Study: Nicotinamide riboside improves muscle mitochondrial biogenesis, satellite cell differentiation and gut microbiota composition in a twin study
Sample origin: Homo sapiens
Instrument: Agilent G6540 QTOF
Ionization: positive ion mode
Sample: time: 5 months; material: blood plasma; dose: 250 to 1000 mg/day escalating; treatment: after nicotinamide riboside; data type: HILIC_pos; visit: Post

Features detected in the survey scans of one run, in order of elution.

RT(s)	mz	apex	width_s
98	542.056	4.6e2	3
98	211.144	3.8e2	6
98	110.060	1.0e3	5
98	585.230	9.9e2	2
98	195.149	7.0e2	4
98	659.512	5.0e2	35
98	290.286	3.7e2	4
99	496.421	2.1e3	99
99	371.165	7.0e2	3
99	364.143	6.5e2	6
99	191.084	4.5e2	5
99	137.113	3.8e2	5
99	395.357	1.2e3	21
99	615.485	4.5e2	11
99	174.126	4.2e2	8
99	547.393	3.9e2	3
100	226.180	9.5e2	29
100	585.471	4.2e2	7
101	309.299	5.4e2	13
101	528.434	4.8e2	6
101	488.312	4.3e2	4
101	410.347	4.5e2	12
101	300.200	4.1e2	4
101	290.283	3.9e2	6
102	777.691	8.9e2	6
102	243.206	7.5e2	15
102	173.079	5.0e2	4
102	396.357	4.2e2	7
102	354.339	4.1e2	8
103	276.196	1.1e3	21
103	464.315	1.1e3	4
103	162.129	4.2e2	7
103	199.180	4.0e2	9
103	466.371	3.7e2	6
103	464.311	9.5e2	5
103	282.278	8.4e2	32
103	267.132	7.1e2	3
103	351.329	4.9e2	15
103	130.096	4.8e2	6
103	435.178	4.6e2	10
104	440.277	1.4e3	4
104	245.150	1.0e3	3
104	302.196	9.5e2	5
104	212.142	7.9e2	4
104	131.118	6.7e2	8
104	251.156	4.0e2	5
104	142.089	6.3e2	6
104	251.185	4.7e2	4
104	732.550	4.1e2	17
105	227.175	1.5e3	18
105	243.685	9.1e2	2
105	115.067	5.4e2	6
105	208.170	4.5e2	12
106	244.191	1.5e3	54
106	199.128	8.0e2	14
106	347.316	6.2e2	13
106	534.312	6.0e2	4
106	150.127	4.4e2	15
106	565.567	7.3e2	5
106	181.169	6.3e2	11
106	257.224	5.5e2	9
106	132.065	4.6e2	6
106	359.125	4.4e2	19
106	133.076	4.3e2	7
106	484.409	3.9e2	26
107	380.337	2.2e3	28
107	177.103	2.0e3	3
107	166.073	1.8e3	3
107	160.076	1.5e3	4
107	454.375	5.1e2	4
107	154.088	4.8e2	4
107	89.059	4.2e2	7
107	482.325	2.0e3	5
107	283.142	5.2e2	4
107	170.129	3.8e2	7
108	512.334	1.9e3	6
108	312.325	1.0e3	36
108	504.304	7.7e2	5
108	422.351	5.3e2	10
108	213.140	4.0e2	6
109	480.309	1.5e3	5
109	266.111	8.5e2	4
109	460.279	6.2e2	4
109	126.065	5.4e2	5
109	59.060	4.5e2	13
109	708.499	4.4e2	13
109	787.606	4.1e2	12
109	220.119	1.2e3	4
109	340.175	6.1e2	4
109	313.328	4.0e2	7
110	136.050	6.6e2	5
110	528.428	4.2e2	6
110	239.150	8.6e2	9
110	245.194	3.7e2	4
111	339.345	1.8e3	37
111	129.102	8.8e2	13
111	180.089	6.3e2	4
111	156.113	5.7e2	28
111	612.320	4.1e2	3
112	157.133	6.5e2	15
112	386.123	5.3e2	10
112	173.128	4.8e2	9
112	244.263	4.4e2	13
112	364.305	4.1e2	8
112	645.496	4.1e2	8
112	534.295	3.7e2	2
112	243.135	1.4e3	8
112	145.134	1.1e3	4
112	186.076	8.7e2	5
112	382.379	6.7e2	3
112	214.181	5.0e2	21
112	256.173	4.9e2	4
112	542.369	3.9e2	7
113	500.274	1.1e3	4
113	260.071	8.3e2	4
113	265.117	7.0e2	4
113	251.154	6.1e2	6
113	199.131	4.3e2	6
113	300.202	4.1e2	9
114	337.142	9.4e2	21
114	150.128	4.5e2	3
114	372.273	3.8e2	21
114	181.073	6.8e2	5
114	229.196	6.8e2	4
114	538.352	5.0e2	12
114	785.599	4.0e2	4
114	280.237	4.0e2	12
115	199.083	1.9e3	5
115	476.273	8.1e2	5
115	381.342	7.4e2	6
115	195.188	4.9e2	6
115	562.347	4.8e2	5
115	454.292	1.9e3	4
115	384.348	1.5e3	79
115	497.423	9.3e2	34
115	285.297	9.1e2	3
115	615.483	5.7e2	9
115	127.087	3.7e2	4
116	626.300	1.4e3	4
116	428.337	9.3e2	16
116	139.050	6.5e2	24
116	454.370	5.2e2	4
116	198.158	4.3e2	8
116	299.141	4.2e2	7
117	195.123	1.8e3	36
117	530.322	7.8e2	5
117	322.282	7.1e2	4
117	665.458	6.7e2	4
117	168.124	5.5e2	3
117	557.439	4.4e2	5
117	313.157	1.5e3	6
117	192.105	1.2e3	5
117	628.499	6.9e2	32
117	171.149	6.3e2	18
117	530.328	4.9e2	6
117	175.081	3.8e2	4
118	313.155	1.0e3	4
118	570.256	5.6e2	4
118	710.205	5.4e2	24
118	359.128	4.6e2	5
118	148.111	4.5e2	4
118	672.525	7.6e2	7
118	564.245	7.4e2	5
118	257.223	7.3e2	12
118	112.039	7.2e2	7
118	538.347	6.0e2	9
118	1051.577	5.1e2	3
118	352.319	4.6e2	5
118	153.101	3.7e2	5
119	325.200	4.4e2	7
119	153.138	3.9e2	28
120	546.258	7.4e2	7
120	531.185	7.0e2	3
120	319.283	6.2e2	14
120	571.180	6.1e2	4
120	208.170	5.7e2	4
120	235.120	5.5e2	3
120	1027.578	7.8e2	2
120	391.286	6.9e2	17
120	213.196	4.7e2	33
121	352.166	2.2e3	4
121	176.104	1.2e3	4
121	540.253	9.1e2	4
121	1003.581	7.2e2	3
121	386.124	4.7e2	22
121	806.573	4.6e2	12
122	601.267	9.9e2	6
122	169.133	7.3e2	3
122	644.490	6.1e2	12
122	428.382	5.8e2	38
122	155.117	5.4e2	8
123	162.128	6.7e2	5
123	186.115	6.2e2	6
123	200.093	5.3e2	7
123	352.326	4.6e2	4
123	688.521	4.4e2	25
123	566.570	3.7e2	21
123	534.317	1.7e3	7
123	983.606	5.6e2	5
124	122.054	7.9e2	5
124	359.123	6.6e2	21
124	520.280	6.0e2	2
124	199.127	5.1e2	7
124	159.155	3.8e2	5
125	210.160	6.5e2	11
125	180.102	6.0e2	7
125	257.226	5.4e2	5
125	193.142	4.4e2	9
125	365.343	4.4e2	29
125	303.074	1.8e3	5
125	140.071	7.2e2	5
125	601.471	6.4e2	4
125	551.210	6.2e2	3
125	675.677	5.5e2	14
125	325.205	5.5e2	2
125	347.312	3.9e2	10
126	112.050	1.8e3	4
126	130.049	1.6e3	4
126	301.137	7.3e2	5
126	181.171	4.9e2	4
126	147.076	4.6e2	4
126	148.043	8.7e2	8
126	199.131	7.6e2	6
126	145.076	4.5e2	4
127	126.066	1.4e3	3
127	283.201	6.9e2	5
127	391.285	6.6e2	13
127	242.222	6.0e2	8
127	170.128	5.1e2	9
127	312.157	4.9e2	24
128	541.452	6.8e2	10
128	585.477	5.5e2	22
128	309.295	4.6e2	22
128	198.158	4.6e2	9
128	139.123	1.6e3	8
128	522.257	9.4e2	6
128	171.149	6.5e2	4
128	468.307	6.5e2	5
128	90.935	6.2e2	11
128	679.511	6.0e2	54
128	656.314	4.4e2	5
128	274.166	4.4e2	3
128	136.050	4.2e2	4
129	377.327	1.5e3	26
129	364.143	4.1e2	13
129	955.576	1.4e3	4
129	357.686	1.4e3	4
129	516.248	1.1e3	4
129	166.072	6.4e2	4
129	977.559	6.0e2	3
129	337.272	4.1e2	2
129	156.113	4.0e2	9
129	227.212	3.7e2	6
130	224.128	5.6e2	12
130	213.143	5.2e2	6
130	365.345	4.6e2	12
130	577.213	4.1e2	4
130	333.143	4.0e2	4
131	346.131	5.9e2	9
131	518.320	5.6e2	9
131	396.356	4.8e2	11
131	144.102	1.4e3	4
131	697.340	1.4e3	4
131	272.232	6.4e2	5
131	521.346	5.7e2	7
131	172.098	4.1e2	10
132	245.187	1.9e3	4
132	333.300	9.5e2	11
132	181.132	6.7e2	12
132	174.124	6.3e2	10
132	492.250	6.2e2	5
132	440.383	4.9e2	12
132	528.440	4.5e2	7
132	572.460	3.8e2	4
132	336.314	1.2e3	38
132	378.326	7.1e2	49
132	117.102	5.8e2	5
132	257.222	5.4e2	27
132	195.184	5.3e2	12
132	243.206	3.8e2	6
133	498.258	9.8e2	4
133	318.181	8.5e2	4
133	184.060	6.7e2	5
133	111.055	6.1e2	10
133	229.199	5.4e2	18
133	406.205	4.3e2	6
134	201.086	6.5e2	4
134	234.221	6.1e2	20
134	300.202	6.1e2	20
134	354.338	5.8e2	10
134	230.142	5.6e2	5
134	372.275	5.0e2	15
134	385.351	3.9e2	7
134	285.299	7.0e2	30
134	282.279	6.8e2	21
134	454.369	4.6e2	8
134	208.135	4.1e2	4
135	452.277	8.6e2	5
135	119.089	4.9e2	24
135	242.224	4.8e2	4
136	271.093	1.1e3	4
136	296.150	1.2e3	5
136	280.238	4.7e2	12
137	453.398	9.0e2	16
137	299.139	6.7e2	2
137	381.340	5.6e2	12
137	171.149	4.0e2	7
137	147.984	3.8e2	16
137	195.148	4.3e2	9
138	297.152	4.3e2	4
138	111.091	4.0e2	48
138	782.563	3.8e2	6
139	365.345	5.2e2	18
139	538.538	4.9e2	54
139	265.115	3.7e2	8
139	557.444	8.8e2	9
139	351.325	6.9e2	4
139	422.347	4.1e2	8
139	385.347	4.0e2	7
139	521.344	3.7e2	12
140	466.300	1.2e3	4
140	322.286	6.3e2	25
140	156.113	4.4e2	3
140	193.142	7.2e2	9
140	187.107	6.2e2	6
140	398.374	5.2e2	10
140	391.282	5.0e2	4
140	708.501	5.0e2	4
140	572.454	4.0e2	7
140	133.077	3.9e2	7
141	250.144	1.7e3	4
141	309.298	6.3e2	10
142	483.408	1.5e3	103
142	311.314	1.2e3	52
142	584.470	9.6e2	5
142	203.064	8.1e2	11
142	290.286	5.1e2	12
142	242.220	4.9e2	7
142	407.338	4.1e2	4
142	440.384	5.1e2	6
142	157.169	4.3e2	7
142	688.523	3.8e2	7
142	208.133	3.7e2	13
143	266.106	3.7e2	6
143	363.310	9.0e2	9
143	256.176	4.9e2	12
143	213.145	4.7e2	7
143	251.183	4.0e2	12
144	334.139	4.6e2	4
145	162.128	5.5e2	11
145	234.222	5.2e2	11
145	746.563	3.8e2	9
145	156.105	6.0e2	4
145	388.259	5.5e2	6
145	214.183	4.7e2	10
145	340.350	3.7e2	4
146	391.285	8.0e2	14
146	158.964	6.0e2	11
147	760.580	4.7e2	12
147	266.222	1.0e3	3
147	229.198	8.0e2	6
147	236.940	4.8e2	5
147	601.470	4.8e2	13
147	304.128	4.6e2	2
148	372.274	5.1e2	33
148	250.179	4.8e2	13
148	571.461	9.0e2	18
148	565.563	8.2e2	6
148	351.331	7.9e2	9
148	326.145	6.8e2	4
148	237.233	6.7e2	6
148	454.375	4.9e2	6
149	364.341	1.6e3	108
149	644.495	7.5e2	47
149	181.133	6.2e2	21
150	158.117	8.3e2	4
150	213.197	6.9e2	5
150	242.223	4.6e2	6
150	316.322	7.2e2	14
150	195.185	5.8e2	4
150	364.144	4.2e2	39
151	347.315	4.6e2	21
151	195.149	7.1e2	26
151	172.099	6.8e2	5
151	363.314	5.5e2	4
151	266.108	5.1e2	4
151	572.454	4.7e2	4
151	141.102	4.5e2	4
151	410.351	4.2e2	5
152	285.298	7.1e2	3
152	142.096	6.1e2	17
152	74.096	3.7e2	7
153	260.150	1.5e3	5
153	80.947	4.3e2	19
153	288.229	3.8e2	10
153	111.055	5.4e2	10
153	398.372	4.2e2	9
154	255.096	6.9e2	5
154	585.473	4.9e2	11
154	174.124	4.7e2	9
